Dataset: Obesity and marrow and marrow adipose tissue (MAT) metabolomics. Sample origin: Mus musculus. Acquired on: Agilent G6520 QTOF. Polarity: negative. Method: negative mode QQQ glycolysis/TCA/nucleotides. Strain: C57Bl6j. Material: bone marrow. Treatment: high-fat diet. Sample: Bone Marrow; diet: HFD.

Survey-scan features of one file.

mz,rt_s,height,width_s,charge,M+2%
1123.697,372,2.0e3,33,-,-
445.884,372,1.9e3,54,-,-
1147.578,372,1.7e3,8,-,-
274.050,372,1.5e3,10,-,-
825.709,373,6.3e3,35,-,-
1148.581,373,6.0e3,27,-,-
1030.664,373,3.0e3,33,-,-
823.712,373,2.9e3,32,-,-
178.016,373,2.1e3,57,-,-
970.708,373,2.0e3,35,-,-
602.791,373,1.8e3,19,-,-
119.051,373,1.8e3,15,-,-
1091.612,373,1.7e3,12,-,-
450.874,373,1.7e3,44,-,-
313.014,373,1.4e3,69,-,-
974.704,374,4.6e3,36,-,-
1090.624,374,3.7e3,20,-,-
566.791,374,3.7e3,34,-,-
339.875,374,2.4e3,52,-,-
508.833,374,2.3e3,44,-,-
1094.618,374,1.7e3,27,-,-
652.837,374,1.5e3,41,-,-
1194.083,374,1.5e3,7,-,-
885.667,375,6.3e3,28,1,65
1150.581,375,5.8e3,29,1,59
1092.624,375,2.8e3,21,-,-
913.649,375,2.2e3,19,-,-
959.164,375,1.8e3,21,1,57
773.743,375,1.4e3,35,-,-
978.700,375,1.3e3,36,-,-
883.669,376,5.0e3,29,1,-
1146.583,376,3.7e3,27,-,-
945.621,376,3.2e3,27,-,-
221.094,376,1.9e3,34,-,-
1033.649,376,1.5e3,15,-,-
1154.575,376,1.5e3,31,-,-
118.970,377,4.0e3,75,-,-
447.881,377,2.0e3,51,-,-
831.702,377,2.0e3,27,-,-
889.660,377,2.0e3,25,-,-
958.165,377,1.9e3,22,-,-
842.148,377,1.8e3,22,1,-
881.671,377,1.8e3,31,-,-
1178.553,377,1.7e3,7,-,-
395.836,377,1.6e3,47,-,-
626.747,377,1.4e3,34,-,-
1107.064,377,1.4e3,4,-,-
302.042,378,3.1e3,35,-,-
870.129,378,2.9e3,12,-,-
1060.540,378,2.9e3,15,-,-
337.877,378,2.3e3,58,-,-
841.151,378,1.8e3,16,-,-
231.135,378,1.6e3,31,-,-
1055.550,378,1.5e3,28,-,-
826.698,378,1.2e3,21,-,-
682.708,379,5.6e3,29,-,-
740.666,379,5.5e3,27,-,-
618.758,379,5.1e3,36,-,-
676.717,379,4.1e3,26,-,-
742.665,379,2.6e3,27,-,-
217.118,379,2.2e3,27,-,-
869.128,379,2.1e3,20,-,-
915.658,379,2.1e3,10,-,-
950.526,379,1.6e3,26,-,-
515.747,379,1.6e3,26,-,-
1192.986,379,1.6e3,7,-,-
840.150,379,1.5e3,21,-,-
201.123,379,1.3e3,17,-,-
839.153,379,1.2e3,7,-,-
1057.546,380,5.8e3,26,1,-
624.750,380,4.9e3,31,-,-
216.070,380,4.1e3,31,-,-
174.089,380,3.9e3,89,-,-
1003.584,380,3.9e3,20,-,-
914.638,380,3.0e3,10,1,-
187.043,380,3.0e3,30,-,-
941.625,380,2.7e3,29,-,-
455.792,380,2.2e3,39,-,-
684.706,380,2.1e3,32,-,-
872.126,380,2.1e3,11,1,-
173.009,380,2.1e3,102,-,-
243.920,380,1.9e3,52,-,-
1104.037,380,1.9e3,8,1,-
451.093,380,1.8e3,93,-,-
1134.030,380,1.8e3,7,-,-
215.076,380,1.3e3,8,-,-
196.029,380,1.2e3,25,-,-
794.632,381,5.3e3,25,-,-
1001.585,381,4.5e3,18,-,-
943.624,381,3.9e3,26,-,-
800.623,381,2.6e3,25,-,-
1121.495,381,2.5e3,13,-,-
824.612,381,2.3e3,20,-,-
1005.582,381,2.2e3,29,-,-
134.903,381,1.9e3,8,-,-
947.620,381,1.6e3,29,-,-
470.107,381,1.5e3,41,-,-
274.050,381,1.5e3,11,-,-
868.131,381,1.4e3,16,-,-
1067.532,381,1.4e3,20,-,-
